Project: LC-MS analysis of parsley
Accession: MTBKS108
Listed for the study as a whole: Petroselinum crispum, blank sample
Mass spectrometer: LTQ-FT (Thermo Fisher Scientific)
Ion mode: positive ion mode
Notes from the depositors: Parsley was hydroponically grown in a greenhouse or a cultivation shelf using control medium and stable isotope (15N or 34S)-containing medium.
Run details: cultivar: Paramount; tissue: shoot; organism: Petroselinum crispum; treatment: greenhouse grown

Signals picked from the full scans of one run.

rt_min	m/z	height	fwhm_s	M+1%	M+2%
32.69	392.1485	6.5e4	31	14	-
32.69	480.2436	3.4e4	19	24	-
32.79	468.2073	8.8e4	29	-	-
32.89	693.3325	1.3e5	14	32	7
32.89	710.3592	1.2e5	14	32	-
32.89	347.1700	1.2e5	18	15	-
32.89	611.1604	1.0e5	20	28	4
32.89	526.1564	2.9e4	18	-	-
32.89	581.5395	2.8e4	18	-	-
32.92	498.2543	3.5e4	18	23	-
32.92	746.2443	3.1e4	8	30	-
32.99	724.3016	4.9e4	22	-	-
32.99	581.5489	3.2e4	23	-	-
32.99	715.3146	2.9e4	15	41	-
32.99	649.9654	2.8e4	40	-	-
33.02	590.2475	3.5e4	23	23	-
33.02	526.1671	3.1e4	40	-	-
33.08	298.0967	5.5e4	13	-	-
33.08	536.2907	4.7e4	17	-	-
33.08	253.1281	3.3e4	26	-	-
33.08	526.1635	2.9e4	25	-	-
33.11	520.1657	5.6e4	28	23	-
33.15	330.2120	3.6e4	13	13	-
33.18	354.1180	4.1e4	16	19	-
33.18	291.0839	3.7e4	26	11	-
33.21	298.1858	5.5e4	28	16	-
33.21	712.3593	3.3e4	18	-	-
33.28	471.2068	3.5e4	24	27	-
33.31	339.0920	4.9e4	16	14	-
33.35	413.1411	1.2e5	22	-	-
33.38	378.1755	2.9e4	21	-	-
33.42	307.1684	4.2e4	17	15	-
33.45	339.0920	5.6e4	14	-	-
33.45	866.3483	3.5e4	23	34	-
33.49	481.1913	4.1e4	25	26	-
33.52	498.2542	4.8e4	19	25	-
33.52	498.2178	3.1e4	27	23	-
33.56	386.2018	5.6e4	14	15	-
33.56	438.1967	3.4e4	20	16	-
33.72	366.2120	6.7e4	22	15	-
33.75	581.5576	2.7e4	22	-	-
33.75	566.3017	2.7e4	20	35	59
33.86	511.2359	8.0e4	20	24	-
33.86	467.2097	2.8e4	27	-	-
33.93	581.5505	3.1e4	34	-	-
33.96	483.1838	4.6e4	28	21	-
34.00	882.3598	1.1e5	12	39	9
34.00	433.1703	3.4e4	24	21	-
34.03	774.3753	3.4e4	12	27	-
34.07	205.0967	3.3e4	14	-	-
34.10	529.2753	3.7e4	16	23	-
34.10	205.0962	2.9e4	10	-	-
34.13	318.1546	6.8e4	18	13	-
34.16	505.2177	6.4e4	14	28	-
34.19	205.0968	1.0e5	14	-	-
34.19	634.2736	4.3e4	22	-	-
34.23	476.2518	9.0e4	20	20	-
34.26	413.1834	1.2e5	16	19	5
34.26	637.2236	5.3e4	18	42	-
34.29	773.2126	5.9e4	14	30	-
34.33	581.5673	4.5e4	25	-	-
34.33	567.2546	4.3e4	16	34	-
34.33	623.2078	3.8e4	14	32	-
34.33	526.1837	3.6e4	25	-	-
34.40	687.3329	1.2e5	14	36	6
34.40	585.2650	9.1e4	14	23	-
34.40	555.2911	4.5e4	12	33	-
34.40	593.1975	3.0e4	14	30	-
34.43	817.2657	5.8e4	12	43	12
34.43	398.2018	5.4e4	16	18	-
34.43	580.3174	5.0e4	17	24	-
34.43	581.5580	2.8e4	27	-	-
34.43	649.9724	2.8e4	19	-	-
34.46	483.2434	1.2e5	14	22	-
34.46	500.2701	2.9e4	19	32	-
34.49	433.1703	3.9e4	23	19	-
34.49	526.1706	3.0e4	21	-	-
34.56	415.1597	8.3e4	21	22	-
34.56	529.2490	5.9e4	21	28	-
34.62	649.9837	3.7e4	11	-	-
34.64	914.3506	4.0e4	11	37	-
34.64	526.1778	3.9e4	46	-	-
34.64	651.2394	3.5e4	15	30	-
34.64	480.4260	3.1e4	15	-	-
34.64	183.0863	2.8e4	7	-	-
34.71	253.1646	8.4e4	17	13	-
34.71	526.1921	3.9e4	17	-	-
34.71	581.5815	3.9e4	15	-	-
34.71	613.8879	3.1e4	17	-	-
34.71	736.6669	2.8e4	21	-	-
34.74	437.1993	1.1e5	24	19	-
34.74	1076.3465	6.7e4	17	48	19
34.74	649.9983	3.4e4	19	-	-
34.77	581.5751	3.5e4	30	-	-
34.77	581.5930	2.8e4	15	-	-
34.80	300.2017	7.1e4	15	12	-
34.80	496.2026	5.0e4	24	-	-
34.83	374.2384	1.3e5	15	17	-
34.83	558.2395	3.0e4	15	25	-
34.86	649.9875	3.0e4	24	-	-
34.90	832.3446	4.8e4	22	-	-
34.93	454.2283	1.2e5	19	21	-
34.93	506.1869	8.8e4	29	-	-
34.93	447.1497	6.5e4	27	21	-
34.93	785.2352	5.5e4	23	28	-
34.93	900.3711	3.7e4	16	51	-
34.93	485.1057	3.6e4	29	-	-
34.93	581.5653	3.3e4	16	-	-
34.97	321.0817	5.9e4	29	14	-
34.97	464.1673	5.7e4	29	25	-
34.97	677.1773	3.6e4	25	30	-
34.97	581.5865	3.4e4	10	-	-
34.97	485.2380	3.1e4	16	36	-
35.00	546.2396	2.9e4	16	31	-
35.03	610.3281	3.7e4	18	26	-
35.06	812.3547	1.2e5	14	38	7
35.06	331.1750	3.3e4	10	-	-
35.09	714.3904	8.2e4	10	37	9
35.09	661.3429	5.0e4	12	40	-
35.09	679.3536	4.9e4	10	33	-
35.14	483.2072	6.0e4	22	19	-
35.17	803.2236	1.2e5	14	37	10
35.17	433.1703	7.1e4	24	18	-
35.17	522.2182	3.5e4	24	-	-
35.20	650.0040	3.1e4	8	-	-
35.20	374.2019	2.9e4	23	-	-
35.23	571.2362	1.2e5	16	24	-
35.23	578.3380	7.2e4	16	28	-
35.23	512.2699	5.2e4	13	23	-
35.23	436.1813	5.1e4	14	23	-
35.23	415.1598	3.4e4	24	17	-
35.26	533.2803	9.1e4	16	27	-
35.26	495.2434	3.0e4	13	20	-
35.33	319.1361	3.5e4	21	17	-
35.36	297.1543	7.2e4	23	-	-
35.39	342.2121	6.4e4	25	17	-
35.39	335.1101	5.8e4	23	13	8
35.39	388.2175	5.2e4	23	24	-
35.39	315.1842	4.5e4	12	-	-
35.39	526.1851	2.9e4	29	-	-
35.46	526.1957	3.4e4	14	-	-
35.46	581.5798	3.1e4	10	-	-
35.49	351.1774	7.4e4	19	16	-
35.52	618.2025	9.9e4	27	30	-
35.52	527.2100	5.1e4	17	18	-
35.52	489.2540	3.1e4	19	19	-
35.61	406.2435	8.8e4	17	24	-
35.61	581.5964	3.3e4	38	-	-
35.61	526.2035	3.1e4	16	-	-
35.61	439.1993	2.9e4	13	14	-
35.64	353.1957	6.3e4	13	21	-
35.64	265.0918	5.9e4	26	10	-
35.64	854.2560	4.8e4	28	50	-
35.68	436.1448	7.6e4	30	-	-
35.68	736.2295	6.1e4	18	34	9
35.71	649.2910	5.2e4	14	27	-
35.71	581.5866	3.1e4	14	-	-
35.74	325.1492	6.0e4	18	-	-
35.74	642.2603	5.6e4	22	33	-
35.74	442.1740	4.0e4	24	-	-
35.74	624.3436	3.1e4	18	23	-
35.85	454.2280	4.3e4	16	25	-
35.85	526.2097	2.8e4	36	-	-
35.88	536.1971	3.4e4	23	19	-
35.88	328.1600	2.7e4	26	-	-
35.92	485.2591	3.0e4	14	31	-
35.92	536.1607	2.8e4	22	31	-
35.95	580.1870	7.1e4	22	30	-
35.95	558.2389	3.4e4	20	29	-
35.98	300.2016	5.9e4	16	15	-
36.05	444.2073	9.0e4	24	15	-
36.05	467.1545	5.5e4	30	27	-
36.12	440.1484	6.9e4	18	22	-
36.12	427.1569	3.4e4	15	-	-
36.18	476.1762	8.1e4	25	20	-
36.21	434.2019	5.7e4	19	21	-
36.21	439.2173	3.6e4	15	20	-
36.24	399.1649	7.3e4	17	22	-
36.24	524.2338	4.3e4	36	33	-
36.28	401.2382	3.1e4	14	24	-
36.31	526.1610	4.3e4	20	-	-
36.34	312.1653	1.2e5	20	12	-
36.34	504.3016	1.0e5	20	20	-
36.34	439.1940	2.8e4	13	-	-
36.37	692.3339	9.8e4	14	30	-
36.37	481.2256	7.2e4	20	26	-
36.37	295.1024	3.5e4	16	-	-
36.37	183.0864	3.2e4	49	-	-
36.39	581.5534	4.0e4	16	-	-
36.39	649.9699	3.7e4	16	-	-
36.39	526.1692	3.5e4	10	-	-
36.39	615.2626	3.4e4	16	-	-
36.39	613.8609	3.1e4	12	-	-
36.42	619.3439	6.6e4	14	31	-
36.42	577.3069	6.2e4	12	22	-
36.42	541.2758	5.7e4	14	31	-
36.45	502.2494	7.4e4	16	20	-
36.45	496.2388	4.3e4	29	27	11
36.48	581.5434	3.7e4	10	-	-
36.48	487.3015	2.8e4	12	36	-
